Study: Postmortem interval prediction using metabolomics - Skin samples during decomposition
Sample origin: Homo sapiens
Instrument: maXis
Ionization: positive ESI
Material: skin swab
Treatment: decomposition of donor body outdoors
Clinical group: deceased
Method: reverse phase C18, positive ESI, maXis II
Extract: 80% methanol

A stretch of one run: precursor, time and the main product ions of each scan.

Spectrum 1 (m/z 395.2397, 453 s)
dominant at m/z 85.1021 / 88.9371 / 91.0422 / 111.1191 / 148.1013 / 160.1273 / 175.1554 / 177.1660 / 182.0822 / 188.1577 / 224.1151 / 236.1651 / 239.1857 / 242.1913 / 257.1745 / 266.2031 / 283.2519 / 295.2245 / 318.1953 / 322.2876 / 356.2839 / 393.3251.

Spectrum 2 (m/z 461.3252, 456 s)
intermediate at m/z 83.0906 / 98.1050 / 121.1070 / 135.1207 / 176.1429 / 181.0771 / 181.1135 / 255.2144 / 257.1348 / 260.0899 / 329.2367 / 383.3062 / 425.3428 / 427.3583 / 433.3338 / 441.3659 / 442.3749 / 443.3756 / 444.3271 / 459.3821.
dominant at m/z 443.3205 / 445.3318.

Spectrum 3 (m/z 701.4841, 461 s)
intermediate at m/z 93.0743 / 121.1048 / 133.0826 / 168.1714 / 247.1005 / 257.0550 / 293.0464 / 299.2426 / 309.0758 / 326.1994 / 369.2050 / 378.2678 / 387.2216 / 429.2711 / 442.2737 / 443.4122 / 495.2577 / 524.3959 / 542.4457 / 681.6485 / 697.4958.
dominant at m/z 701.4832.

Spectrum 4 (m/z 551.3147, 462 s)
intermediate at m/z 101.0639 / 117.0865 / 127.0933 / 191.1061 / 192.0983 / 200.0659 / 209.1151 / 217.1232 / 233.1593 / 251.1230 / 259.1225 / 263.1551 / 313.2758 / 333.2050 / 337.1044 / 394.2321 / 451.2690 / 473.3660 / 491.3810 / 495.2655 / 549.2932.
dominant at m/z 551.3115.

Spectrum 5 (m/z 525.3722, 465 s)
minor at m/z 96.0898 / 123.1125 / 149.0487 / 167.1031 / 169.0523 / 177.1210 / 178.1212 / 179.0748 / 211.1225 / 239.2340 / 241.0708 / 259.1660 / 310.2774 / 314.2775 / 319.2419 / 363.1179 / 381.1526 / 465.3164 / 481.3841 / 522.2008.
intermediate at m/z 523.3621.
dominant at m/z 525.3733.

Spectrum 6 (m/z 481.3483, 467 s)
minor at m/z 95.0899 / 103.0405 / 121.1093 / 125.0449 / 135.1123 / 161.0590 / 163.1142 / 189.0884 / 189.1149 / 208.2122 / 223.1054 / 272.2309 / 351.2129 / 443.3671 / 445.4637 / 454.9652 / 461.3359 / 463.3382 / 465.3343 / 479.3298.
intermediate at m/z 479.3613.
dominant at m/z 481.3463.

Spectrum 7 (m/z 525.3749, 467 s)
minor at m/z 99.0459 / 171.0380 / 183.1074 / 197.1083 / 201.1539 / 203.1693 / 213.1700 / 223.0981 / 238.1425 / 244.2107 / 250.1247 / 263.0267 / 263.0607 / 277.1988 / 335.1878 / 405.3197 / 508.3978.
intermediate at m/z 211.0911 / 522.3085 / 523.2787 / 525.3711.
dominant at m/z 523.3584.

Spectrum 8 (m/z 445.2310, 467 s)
minor at m/z 107.0932 / 191.1447 / 233.1562 / 257.1555 / 286.2363 / 425.3389.
intermediate at m/z 83.0833 / 121.1048 / 149.1283 / 179.0743 / 191.1080 / 196.1206 / 234.2311 / 263.0740 / 333.0808 / 356.2336 / 387.3680 / 391.3524 / 407.3291 / 427.3606 / 443.3294.
dominant at m/z 445.2308.

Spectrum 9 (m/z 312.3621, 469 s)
minor at m/z 95.0772 / 137.0698 / 155.9836 / 179.1000 / 188.8776 / 199.1522 / 233.9964 / 243.9879 / 253.2361 / 271.2641 / 275.1680 / 293.1703 / 310.1675 / 310.2445 / 310.3075.
intermediate at m/z 149.0616.
dominant at m/z 312.3597.

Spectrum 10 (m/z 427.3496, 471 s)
intermediate at m/z 95.0910 / 96.0489 / 123.1196 / 155.0846 / 186.1096 / 191.1068 / 203.1738 / 227.1478 / 299.2587 / 355.3275 / 383.3448 / 408.3329 / 411.3974 / 425.1964 / 425.3025.
dominant at m/z 95.0473 / 171.1352 / 407.2973 / 410.4271 / 411.3339 / 425.2688 / 425.3543.

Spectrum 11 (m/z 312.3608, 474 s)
minor at m/z 100.0572 / 143.1065 / 149.0581 / 155.1104 / 160.9972 / 211.1544 / 222.2507 / 243.1747 / 267.1502 / 271.1012 / 271.2480 / 271.2747 / 272.2734 / 293.2252 / 310.3332.
dominant at m/z 312.3622.

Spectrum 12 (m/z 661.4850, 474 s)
minor at m/z 99.0796 / 115.0539 / 117.0895 / 118.0901 / 125.0960 / 158.1075 / 175.1413 / 233.0629 / 234.1710 / 235.1712 / 306.9836 / 313.2246 / 346.1812 / 365.1426 / 414.2981 / 465.3112 / 606.4615 / 641.4518 / 658.4954 / 659.3688.
intermediate at m/z 659.4464.
dominant at m/z 661.4798.

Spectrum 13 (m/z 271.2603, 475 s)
minor at m/z 95.0188 / 107.0903 / 118.1526 / 250.2576 / 251.2272 / 255.2090.
intermediate at m/z 89.0551 / 97.1013 / 117.0908 / 167.1367 / 187.1759 / 201.1839.
dominant at m/z 271.2573.

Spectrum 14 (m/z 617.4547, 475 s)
minor at m/z 99.0766 / 115.0676 / 121.0394 / 145.0833 / 175.1445 / 191.1733 / 195.1181 / 239.0233 / 261.2268 / 270.2015 / 283.2722 / 285.0871 / 289.2768 / 305.0342 / 307.1568 / 323.2190 / 327.1329 / 527.2830 / 584.5193 / 597.4568 / 615.3998.
dominant at m/z 617.4601.

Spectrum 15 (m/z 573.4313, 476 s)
minor at m/z 105.0295 / 120.0697 / 209.0123 / 247.1161 / 249.1768 / 261.0946 / 261.1128 / 271.1403 / 279.0268 / 293.2097 / 311.0493 / 337.0917 / 365.1394 / 412.3698 / 425.3675 / 455.3094 / 455.3627 / 512.5250 / 515.3782 / 543.4578 / 571.3928.
dominant at m/z 573.4279.

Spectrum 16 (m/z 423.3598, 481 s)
intermediate at m/z 109.1016 / 171.0760 / 171.1208 / 175.1469 / 178.1691 / 185.1297 / 191.1824 / 239.1442 / 245.1988 / 245.2308 / 255.2093 / 256.2249 / 269.2288 / 283.2537 / 293.1171 / 311.1041 / 405.3569 / 421.2334.
dominant at m/z 180.9875 / 189.1645 / 217.1983 / 423.3623.

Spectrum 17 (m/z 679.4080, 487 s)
intermediate at m/z 175.1140 / 175.1356 / 176.1226 / 229.0357 / 233.1710 / 272.0682 / 337.0822 / 347.2370 / 389.1176 / 493.3280 / 599.4320 / 623.3336 / 676.4673 / 677.4163.
dominant at m/z 115.0725 / 117.0940 / 173.1288 / 285.0953 / 311.2909 / 365.1470 / 366.1441 / 471.3084.

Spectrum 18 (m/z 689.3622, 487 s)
minor at m/z 83.0602 / 116.0792 / 117.0925 / 245.1820 / 316.9855 / 321.1207 / 327.1232 / 355.0992 / 389.2492 / 395.2042 / 425.1262 / 447.2864 / 686.4543 / 687.4178 / 687.4719.
intermediate at m/z 429.2862 / 479.1993 / 479.2366 / 480.2542 / 497.2690 / 687.5027.
dominant at m/z 689.3609.

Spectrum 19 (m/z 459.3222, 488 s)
intermediate at m/z 123.1243 / 143.0887 / 149.0506 / 161.1291 / 165.0934 / 166.1678 / 190.1139 / 204.1740 / 225.1616 / 228.1872 / 243.2050 / 273.2183 / 303.2248 / 321.2360 / 411.3585 / 412.3649 / 457.2978.
dominant at m/z 301.2259 / 439.3545 / 440.3629 / 457.3615 / 459.3244.

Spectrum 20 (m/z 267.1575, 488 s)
intermediate at m/z 171.9394 / 221.0027 / 237.2558 / 242.2881 / 249.1533.
dominant at m/z 81.0731 / 99.0748 / 249.1279.

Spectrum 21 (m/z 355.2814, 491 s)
minor at m/z 180.0960 / 202.1656 / 247.2367 / 259.0028 / 353.1931.
intermediate at m/z 174.1433 / 331.3069.
dominant at m/z 355.2788.

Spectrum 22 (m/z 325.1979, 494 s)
intermediate at m/z 111.1159 / 113.0550 / 135.1176 / 151.0932 / 256.2712 / 259.1329 / 263.2785 / 267.1394 / 276.2655 / 283.2165 / 284.2579 / 285.2774 / 286.2921 / 293.2909 / 323.1744 / 323.2746.
dominant at m/z 325.2003.

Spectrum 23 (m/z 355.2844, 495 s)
minor at m/z 95.0710 / 323.8575.
intermediate at m/z 135.0809 / 222.0521 / 287.2144 / 301.2647 / 309.2041 / 310.1701 / 313.2809 / 317.1689 / 331.2239 / 331.2982 / 337.8633 / 351.3248 / 353.2679.
dominant at m/z 355.2833.

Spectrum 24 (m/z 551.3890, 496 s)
minor at m/z 95.0802 / 115.1253 / 170.0851 / 192.1239 / 211.0838 / 247.1886 / 247.2440 / 273.2494 / 285.0323 / 293.2023 / 295.1510 / 300.2098 / 341.3030 / 353.8012 / 534.4446 / 547.5380 / 549.2316 / 549.2643 / 549.3137.
intermediate at m/z 298.3383 / 549.3683.
dominant at m/z 551.3939.

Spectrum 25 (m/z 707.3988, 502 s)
minor at m/z 87.0447 / 99.0866 / 111.0419 / 173.0793 / 176.1489 / 291.2160 / 350.2399 / 361.1391 / 365.1014 / 407.3049 / 703.5312.
intermediate at m/z 117.0873 / 157.1278 / 175.1075 / 175.1332 / 233.1752 / 309.2197 / 365.1342 / 366.1419 / 483.3365 / 505.2708.
dominant at m/z 707.3886.

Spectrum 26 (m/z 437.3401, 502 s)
dominant at m/z 149.0906 / 163.1132 / 171.0981 / 173.1324 / 183.1406 / 189.1244 / 191.1409 / 191.1869 / 205.1237 / 215.1434 / 217.1632 / 219.2166 / 233.1370 / 243.2095 / 254.2663 / 279.1591 / 323.2164 / 323.2652 / 324.2167 / 377.2204 / 414.2000 / 421.3175.

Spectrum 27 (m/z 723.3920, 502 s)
minor at m/z 112.0801 / 159.1204 / 239.1254 / 264.9816 / 273.1666 / 285.1320 / 293.1281 / 313.1618 / 415.3499 / 428.2444 / 465.2207 / 477.3311 / 542.3651 / 605.2827 / 621.4584 / 667.2316 / 720.4102 / 721.4170 / 721.4872 / 721.5228.
intermediate at m/z 667.3106.
dominant at m/z 723.3915.

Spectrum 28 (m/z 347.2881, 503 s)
intermediate at m/z 136.8481.
dominant at m/z 115.0784 / 163.0734 / 219.2140 / 345.2180.

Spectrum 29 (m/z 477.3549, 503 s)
minor at m/z 170.1720 / 179.1031 / 231.1252 / 283.2358 / 295.3031 / 309.9306 / 321.1365 / 380.2296 / 411.3640 / 415.3229 / 419.2432 / 439.3185 / 443.3134 / 471.9283 / 475.2716 / 475.3452 / 475.3870.
dominant at m/z 477.3547.

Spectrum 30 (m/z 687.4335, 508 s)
intermediate at m/z 205.0145 / 223.0223 / 225.0350 / 248.9924 / 251.0164 / 267.0096 / 269.0300 / 295.0052 / 298.0303 / 313.0238 / 316.0344 / 371.0971 / 401.2104 / 425.1418 / 483.2019 / 483.2319 / 537.2542 / 614.3586.
dominant at m/z 297.0235 / 315.0357 / 427.1602 / 613.3532.

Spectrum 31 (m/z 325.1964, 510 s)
minor at m/z 173.1355 / 231.2023 / 255.1542 / 302.1581.
intermediate at m/z 258.2409.
dominant at m/z 325.1974.

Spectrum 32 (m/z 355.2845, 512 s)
intermediate at m/z 350.7937.
dominant at m/z 97.0656 / 135.0789 / 150.1316 / 242.1319 / 304.3801 / 313.3059 / 320.3036 / 338.3105 / 353.2857 / 353.3198.

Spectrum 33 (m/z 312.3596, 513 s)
minor at m/z 120.0653 / 199.2225 / 268.1030 / 283.3163 / 293.2015 / 310.1272.
intermediate at m/z 149.0414 / 213.1514 / 219.1020 / 241.0916.
dominant at m/z 312.3598.

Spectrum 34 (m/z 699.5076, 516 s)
intermediate at m/z 167.1117 / 189.0790 / 189.1067 / 224.1411 / 228.1357 / 239.0877 / 274.1561 / 285.2349 / 289.1861 / 398.2249 / 415.1403 / 494.3773 / 526.2463 / 530.4401 / 681.5058 / 697.4604 / 697.5657.
dominant at m/z 227.1315 / 397.2038 / 397.2305 / 415.2478 / 511.3971.

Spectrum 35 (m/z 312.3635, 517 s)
minor at m/z 149.0250 / 154.0008 / 155.9603 / 175.8471 / 244.1569 / 275.9150 / 293.1993 / 296.2067.
intermediate at m/z 133.1040 / 149.0539 / 181.1026 / 193.1588.
dominant at m/z 312.3636.

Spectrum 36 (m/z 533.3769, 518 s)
intermediate at m/z 134.8875 / 157.1012 / 377.3181 / 530.9367 / 531.3064.
dominant at m/z 99.1189 / 184.1211 / 242.1655 / 251.1252 / 275.1267 / 301.2587 / 325.1937 / 424.3697 / 531.3724 / 531.4328.

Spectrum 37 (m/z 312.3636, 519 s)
minor at m/z 169.0916 / 187.1382 / 295.1854 / 295.2249 / 299.3073.
intermediate at m/z 149.0644 / 293.2117.
dominant at m/z 312.3606.

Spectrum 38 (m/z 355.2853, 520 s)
minor at m/z 92.9223 / 95.0892 / 131.0665 / 222.0506 / 225.2335 / 236.1399 / 268.1753 / 279.2200 / 294.7380 / 295.1922 / 312.3040 / 353.2116 / 353.3246.
intermediate at m/z 255.2180.
dominant at m/z 355.2852.

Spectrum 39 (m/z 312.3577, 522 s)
minor at m/z 93.0721 / 100.8808 / 193.1583 / 255.1292 / 295.2199.
intermediate at m/z 113.0635 / 149.0542 / 310.3075.
dominant at m/z 312.3593.

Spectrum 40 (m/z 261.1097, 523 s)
dominant at m/z 243.1466 / 244.1739.

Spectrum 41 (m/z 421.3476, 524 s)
minor at m/z 85.1022 / 175.0816 / 199.1510 / 203.1389 / 205.2042 / 231.1345 / 243.1786 / 254.2089 / 295.2328 / 319.2167 / 349.0959 / 349.1687 / 419.2939.
intermediate at m/z 149.0244 / 159.1159 / 174.1047 / 180.9914 / 187.1509 / 216.1830 / 367.1642.
dominant at m/z 217.1561 / 421.3538.

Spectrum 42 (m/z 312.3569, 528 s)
dominant at m/z 109.1044 / 275.1582 / 310.2890.

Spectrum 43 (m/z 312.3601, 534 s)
minor at m/z 227.7454.
intermediate at m/z 105.0432 / 193.1581 / 267.1703 / 273.0050 / 277.2535 / 293.1802.
dominant at m/z 312.3606.

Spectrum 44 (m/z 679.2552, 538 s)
intermediate at m/z 125.1302 / 179.0871 / 185.1402 / 189.1037 / 227.1763 / 242.2004 / 267.1323 / 291.1648 / 323.2605 / 326.2561 / 337.0624 / 338.0876 / 466.3788 / 495.2654 / 537.3752 / 551.3137 / 558.3156 / 577.2805 / 663.4431.
dominant at m/z 337.1117 / 365.0811 / 365.1309.

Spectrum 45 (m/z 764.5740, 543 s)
intermediate at m/z 87.0433 / 135.0992 / 167.1085 / 175.1235 / 185.0605 / 225.0520 / 269.1213 / 369.2271 / 393.2377 / 403.2880 / 467.2836 / 477.2888 / 588.4427 / 681.4798 / 747.6237 / 762.4791.
dominant at m/z 99.0862 / 117.0921 / 133.0877 / 283.2560 / 284.2644 / 764.5771.

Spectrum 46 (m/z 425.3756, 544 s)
intermediate at m/z 141.1614 / 149.0997 / 203.1810 / 232.2052 / 233.1562 / 255.0707 / 258.2263 / 283.2478 / 339.3148.
dominant at m/z 111.1172 / 152.9957 / 180.9866 / 199.0078 / 205.1922 / 217.1962 / 219.1480 / 293.1104 / 343.2973 / 367.1879 / 407.3673 / 423.2540 / 423.3606.

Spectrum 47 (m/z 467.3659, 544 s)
intermediate at m/z 398.7981.
dominant at m/z 101.0616 / 121.0895 / 159.0852 / 163.1489 / 177.1166 / 183.1304 / 209.1585 / 240.2336 / 266.2886 / 271.1617 / 294.2437 / 302.2270 / 313.2138 / 339.2448 / 349.1805 / 399.0978 / 447.3655 / 448.4235 / 449.3958 / 465.3535 / 465.4075.

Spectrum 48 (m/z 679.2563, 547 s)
minor at m/z 99.0255 / 101.0693 / 114.0911 / 127.1345 / 163.0762 / 217.1615 / 271.1733 / 334.2827 / 337.0269 / 346.2908 / 379.2180 / 444.3891 / 527.4609 / 567.4651 / 660.4642 / 661.4800 / 677.0129 / 677.5720.
intermediate at m/z 338.1069 / 366.1315.
dominant at m/z 337.0999 / 365.1407.

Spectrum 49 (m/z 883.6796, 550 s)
minor at m/z 117.0753 / 165.1269 / 233.1851 / 237.1411 / 279.1862 / 305.1699 / 310.2774 / 349.1537 / 368.2060 / 399.3617 / 408.2816 / 546.4187 / 555.2946 / 601.4119 / 611.7669 / 627.9828 / 879.6608 / 880.5756 / 880.7347 / 881.5386 / 881.6874.
dominant at m/z 883.6844.

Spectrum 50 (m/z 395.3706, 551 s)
intermediate at m/z 159.1128.
dominant at m/z 83.0802 / 107.0773 / 108.0902 / 117.0713 / 121.1042 / 173.1097 / 181.1529 / 227.1871 / 231.2211 / 233.2143 / 275.2816 / 279.1553 / 297.2629 / 312.2482 / 315.3115 / 337.0977 / 354.3708 / 359.2725 / 377.3342 / 393.3460 / 393.3810.

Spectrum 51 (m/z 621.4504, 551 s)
minor at m/z 236.2357 / 252.1287 / 255.2419 / 275.2069 / 289.1111 / 319.1972 / 587.4736 / 600.5997 / 604.6287 / 618.4277 / 619.3615.
intermediate at m/z 146.1050 / 290.9289 / 345.2547 / 457.9789 / 604.4614 / 618.4907 / 619.4026 / 619.4456 / 619.5056 / 619.5388.
dominant at m/z 621.4575.

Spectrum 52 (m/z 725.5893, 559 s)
minor at m/z 131.0755 / 165.0816 / 177.0709 / 233.1076 / 235.1247 / 271.0952 / 284.2568 / 327.0816 / 364.2412 / 411.3371 / 427.2819 / 453.3255 / 496.3435 / 689.5363 / 721.5499 / 722.3209 / 722.5141 / 722.5751 / 722.6244 / 723.4156.
intermediate at m/z 723.5693.
dominant at m/z 725.5869.

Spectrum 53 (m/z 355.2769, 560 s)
intermediate at m/z 313.6853.
dominant at m/z 123.1208 / 223.0578 / 292.1739 / 353.2665.

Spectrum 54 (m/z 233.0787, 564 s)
minor at m/z 174.0512.
dominant at m/z 233.0749.

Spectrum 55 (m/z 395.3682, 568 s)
intermediate at m/z 85.1023 / 95.0872 / 97.0921 / 111.1006 / 135.1098 / 137.1279 / 141.1679 / 159.1140 / 160.1165 / 162.1393 / 197.1377 / 199.1415 / 227.1621 / 280.1508 / 285.2462 / 287.2379 / 314.2476 / 337.1091 / 353.2420 / 377.3340 / 379.3153.
dominant at m/z 395.3727.

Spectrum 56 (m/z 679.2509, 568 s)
minor at m/z 186.0887 / 190.1489 / 232.1490 / 285.2278 / 311.2298 / 319.2267 / 337.0620 / 337.2690 / 378.1991 / 379.2480 / 380.2376 / 393.3084 / 457.2818 / 676.5247 / 676.6110 / 677.4404.
intermediate at m/z 283.2631 / 338.0956 / 677.5081.
dominant at m/z 337.1066 / 365.1337 / 366.1420.

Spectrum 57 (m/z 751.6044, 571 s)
minor at m/z 214.1358 / 227.1963 / 232.2115 / 262.2490 / 263.2581 / 269.1390 / 283.2413 / 283.2674 / 284.2706 / 309.2778 / 337.1091 / 369.3812 / 439.2732 / 469.2874 / 487.2946 / 574.5076 / 703.4717 / 748.5950 / 749.0145 / 749.5443 / 749.6768.
dominant at m/z 751.6097.

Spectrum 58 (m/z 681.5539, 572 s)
minor at m/z 114.0904 / 127.0793 / 170.1031 / 179.1145 / 244.0833 / 271.2023 / 281.0398 / 285.2631 / 337.0609 / 338.1096 / 339.0926 / 376.3567 / 400.9160 / 401.1920 / 401.2257 / 661.5019 / 678.5689 / 679.5515.
intermediate at m/z 337.1071 / 365.1390 / 366.1430.
dominant at m/z 681.5615.

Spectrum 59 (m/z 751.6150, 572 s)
minor at m/z 159.1174 / 169.1239 / 209.1667 / 215.1357 / 227.0942 / 262.2501 / 283.2675 / 309.2803 / 353.1942 / 370.3844 / 395.3657 / 403.2925 / 411.3503 / 411.4049 / 730.6306 / 735.5301 / 747.6259 / 748.5798 / 749.5186 / 749.5588 / 749.6205.
dominant at m/z 751.6057.

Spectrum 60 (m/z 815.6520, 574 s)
minor at m/z 101.1001 / 111.0325 / 115.0681 / 117.0883 / 165.0765 / 184.2129 / 215.1253 / 275.2247 / 289.1214 / 309.2847 / 331.1945 / 355.0522 / 412.2786 / 423.2520 / 446.2344 / 488.3275 / 679.3946 / 812.6266 / 813.4860.
intermediate at m/z 813.5469 / 813.6324.
dominant at m/z 815.6602.
